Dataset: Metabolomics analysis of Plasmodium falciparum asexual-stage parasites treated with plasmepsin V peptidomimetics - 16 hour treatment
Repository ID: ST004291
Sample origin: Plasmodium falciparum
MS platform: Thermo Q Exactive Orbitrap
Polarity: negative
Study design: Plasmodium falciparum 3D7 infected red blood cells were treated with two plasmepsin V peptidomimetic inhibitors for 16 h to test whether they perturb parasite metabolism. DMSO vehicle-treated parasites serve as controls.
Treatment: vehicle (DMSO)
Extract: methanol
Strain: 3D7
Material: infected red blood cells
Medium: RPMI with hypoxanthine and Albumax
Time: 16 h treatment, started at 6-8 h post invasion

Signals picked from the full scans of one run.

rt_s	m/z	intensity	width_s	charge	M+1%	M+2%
987	514.682	8.5e4	33	-	-	-
987	650.612	7.7e4	34	-	-	-
987	750.572	7.6e4	32	-	-	-
988	474.725	1.5e5	45	-	-	-
988	712.612	1.0e5	36	-	-	-
988	774.608	5.8e4	15	-	-	-
989	710.621	1.3e5	44	-	-	-
989	133.023	1.0e5	16	-	-	-
989	132.997	8.8e4	13	-	-	-
989	133.034	7.7e4	6	-	-	-
989	98.949	6.0e4	16	-	-	-
990	638.686	1.1e5	39	-	-	-
990	598.731	7.4e4	32	-	-	-
991	170.970	1.5e5	14	-	-	-
991	476.725	7.6e4	37	-	-	-
991	136.999	6.7e4	175	-	-	-
992	636.687	1.7e5	40	-	-	-
992	512.681	1.5e5	15	-	-	-
992	574.687	1.2e5	36	-	-	-
992	116.968	7.0e4	18	-	-	-
992	692.637	6.0e4	5	-	-	-
993	512.687	1.3e5	26	-	-	-
993	133.004	1.2e5	14	-	-	-
993	868.297	7.7e4	18	-	-	-
993	736.645	7.3e4	33	-	-	-
993	203.067	7.0e4	15	-	-	-
993	576.684	7.0e4	31	-	-	-
994	133.031	8.6e4	13	-	-	-
995	676.643	7.1e4	35	-	-	-
998	603.004	1.9e5	14	1	20	14
998	612.642	7.7e4	19	-	-	-
999	261.028	1.9e5	16	-	-	-
999	282.020	1.2e5	15	-	-	-
1000	289.116	8.8e4	14	-	-	-
1002	202.120	1.1e5	18	-	-	-
1005	95.986	3.5e5	10	-	-	-
1008	512.688	7.4e4	5	-	-	-
1011	349.054	7.1e4	25	-	-	-
1013	189.052	1.1e5	14	-	-	-
1014	742.070	3.0e5	16	1	27	-
1016	309.507	5.8e4	17	-	-	-
1017	275.089	6.4e4	12	-	-	-
1018	392.775	5.8e4	49	-	-	-
1019	279.013	1.2e5	15	-	-	-
1019	176.936	9.1e4	20	-	-	-
1020	354.925	6.8e4	14	-	-	-
1021	425.081	2.6e5	15	1	18	9
1021	90.971	2.0e5	5	-	-	-
1021	316.969	7.3e4	16	-	-	-
1022	359.120	1.0e5	12	1	15	-
1023	161.046	9.0e4	21	-	-	-
1028	90.971	2.3e5	6	-	-	-
1030	394.775	6.2e4	46	-	-	-
1032	354.819	6.6e4	43	-	-	-
1033	276.854	7.5e4	70	-	-	-
1033	350.905	7.0e4	13	-	-	-
1034	268.959	7.3e4	11	-	-	-
1035	288.084	8.6e4	22	-	-	-
1035	169.986	7.4e4	13	-	-	-
1035	348.926	6.9e4	13	-	-	-
1036	212.992	2.0e5	14	1	4	-
1036	312.949	5.9e4	12	-	-	-
1038	488.309	1.4e5	92	-	-	-
1038	1030.349	7.6e4	16	1	51	-
1039	241.012	2.6e5	15	1	8	-
1041	152.987	9.7e4	19	-	-	-
1042	376.023	9.5e4	14	1	9	-
1043	627.373	7.7e4	9	1	36	-
1043	741.503	7.3e4	65	1	25	-
1044	725.012	1.8e5	15	-	-	-
1044	489.304	1.7e5	94	-	-	-
1046	727.010	7.0e4	14	-	-	-
1046	860.945	6.1e4	16	-	-	-
1047	747.079	2.4e5	15	-	-	-
1047	709.125	2.2e5	13	1	28	18
1047	633.128	1.7e5	13	1	27	16
1047	822.987	1.2e5	16	1	31	51
1047	166.023	9.6e4	254	-	-	-
1047	668.075	8.1e4	13	2	45	-
1047	726.015	6.2e4	14	-	-	-
1047	426.022	5.9e4	50	-	-	-
1047	617.356	5.8e4	18	1	37	-
1048	90.971	2.7e5	20	-	-	-
1048	671.082	1.3e5	13	1	29	-
1049	785.034	1.7e5	16	1	35	-
1049	698.093	6.9e4	9	2	46	-
1050	709.035	8.5e4	15	1	32	26
1050	748.082	7.5e4	14	1	70	-
1052	769.061	5.9e4	15	1	26	-
1053	506.991	6.1e4	58	-	-	-
1055	222.942	1.1e5	19	-	-	-
1055	236.024	1.1e5	15	-	-	-
1055	317.147	8.6e4	16	-	-	-
1056	203.104	8.2e4	15	-	-	-
1057	94.981	2.9e5	38	-	-	-
1058	328.795	6.5e4	24	-	-	-
1060	256.863	1.4e5	61	-	-	-
1061	326.817	6.2e4	33	-	-	-
1063	174.918	1.4e5	52	-	-	-
1064	254.862	2.4e5	89	-	-	-
1064	292.841	6.9e4	34	-	-	-
1065	290.840	1.5e5	39	-	-	-
1069	247.057	1.5e5	14	1	10	-
1069	270.850	1.0e5	46	-	-	-
1069	200.942	6.0e4	108	-	-	-
1069	310.843	6.0e4	42	-	-	-
1070	194.947	1.5e5	76	-	-	-
1071	261.073	6.3e4	24	-	-	-
1072	174.947	8.1e4	62	-	-	-
1073	208.894	2.9e5	54	-	-	-
1074	272.864	1.2e5	54	-	-	-
1074	308.842	7.6e4	43	-	-	-
1074	543.938	7.0e4	73	1	17	-
1075	204.914	6.7e4	50	-	-	-
1076	96.960	8.0e4	13	-	-	-
1082	274.866	1.2e5	45	-	-	-
1083	216.929	8.0e4	47	-	-	-
1084	238.889	1.8e5	55	-	-	-
1084	254.875	7.1e4	39	-	-	-
1088	226.895	1.2e5	45	-	-	-
1089	88.988	6.1e4	8	-	-	-
1093	192.920	1.8e5	50	-	-	-
1095	166.975	2.5e5	15	-	-	-
1107	541.324	1.3e5	19	1	29	-
1107	275.018	1.2e5	24	1	9	-
1112	149.009	3.6e5	44	-	-	-
1112	388.935	7.9e4	12	-	-	-
1112	223.987	7.7e4	11	-	-	-
1114	604.070	2.2e5	15	1	20	5
1114	392.010	1.6e5	14	-	-	-
1115	775.468	2.0e5	22	1	45	15
1115	489.981	1.7e5	15	1	16	14
1115	176.527	1.3e5	13	2	14	-
1115	376.044	1.1e5	14	1	12	-
1115	511.962	6.3e4	15	-	-	-
1116	452.029	1.9e5	13	1	16	14
1116	474.011	1.1e5	13	1	19	14
1116	282.953	7.3e4	14	-	-	-
1117	587.951	9.2e4	14	1	21	19
1118	174.938	1.9e5	17	-	-	-
1118	186.965	6.6e4	23	-	-	-
1120	173.009	2.2e5	15	1	7	-
1120	129.019	6.9e4	17	-	-	-
1120	288.832	6.4e4	11	-	-	-
1121	196.924	3.1e5	11	-	-	-
1121	330.843	1.6e5	11	-	-	-
1121	323.128	1.3e5	16	1	15	-
1121	98.956	1.3e5	18	-	-	-
1121	200.987	9.3e4	36	-	-	-
1121	196.932	8.1e4	10	-	-	-
1121	158.935	5.8e4	40	-	-	-
1122	118.942	2.6e5	38	-	-	-
1122	134.916	2.5e5	36	-	-	-
1122	232.874	2.3e5	18	-	-	-
1122	138.971	2.1e5	21	1	3	-
1122	314.877	6.8e4	11	-	-	-
1122	352.832	6.8e4	15	-	-	-
1122	270.830	6.8e4	16	-	-	-
1122	308.047	6.1e4	19	-	-	-
1123	208.884	1.4e5	49	-	-	-
1123	254.856	8.4e4	16	-	-	-
1123	174.909	7.7e4	51	-	-	-
1123	450.802	6.4e4	14	-	-	-
1124	466.773	7.2e4	15	-	-	-
1126	226.886	1.4e5	64	-	-	-
1127	192.910	1.8e5	77	-	-	-
1127	216.919	1.3e5	49	-	-	-
1143	422.088	1.7e5	14	1	19	-
1144	191.020	3.3e5	22	1	7	-
1147	304.079	8.1e4	13	1	14	-
1151	216.929	5.9e4	90	-	-	-
1167	88.988	8.7e4	13	-	-	-
1167	274.867	6.9e4	90	-	-	-
1184	100.986	1.4e5	314	-	-	-
1185	144.976	8.0e4	300	-	-	-
1185	308.843	6.9e4	102	-	-	-
1185	258.893	6.8e4	123	-	-	-
1188	192.920	2.5e5	147	-	-	-
1188	292.869	1.1e5	169	-	-	-
1189	272.865	1.3e5	187	-	-	-
1189	254.876	6.0e4	99	-	-	-
1193	386.034	6.6e4	14	1	9	-
1196	579.028	6.5e4	15	1	26	-
1203	222.915	1.7e5	177	-	-	-
1213	226.896	2.4e5	182	-	-	-
1213	488.309	5.9e4	109	-	-	-
1225	487.306	2.0e5	112	-	-	-
1226	489.307	6.4e4	102	-	-	-
1237	338.989	2.7e5	100	-	-	-
1238	417.236	1.1e5	14	1	27	-
1242	96.970	2.4e5	209	-	-	-
1242	320.063	9.3e4	8	-	-	-
1262	322.862	6.9e4	135	-	-	-
1279	249.146	1.5e5	12	-	-	-
1292	332.843	6.8e4	61	-	-	-
1293	306.167	6.0e4	11	1	10	-
1294	282.870	1.1e5	68	-	-	-
1297	199.910	7.4e4	75	-	-	-
1297	382.818	7.2e4	73	-	-	-
1301	232.895	1.6e5	187	-	-	-
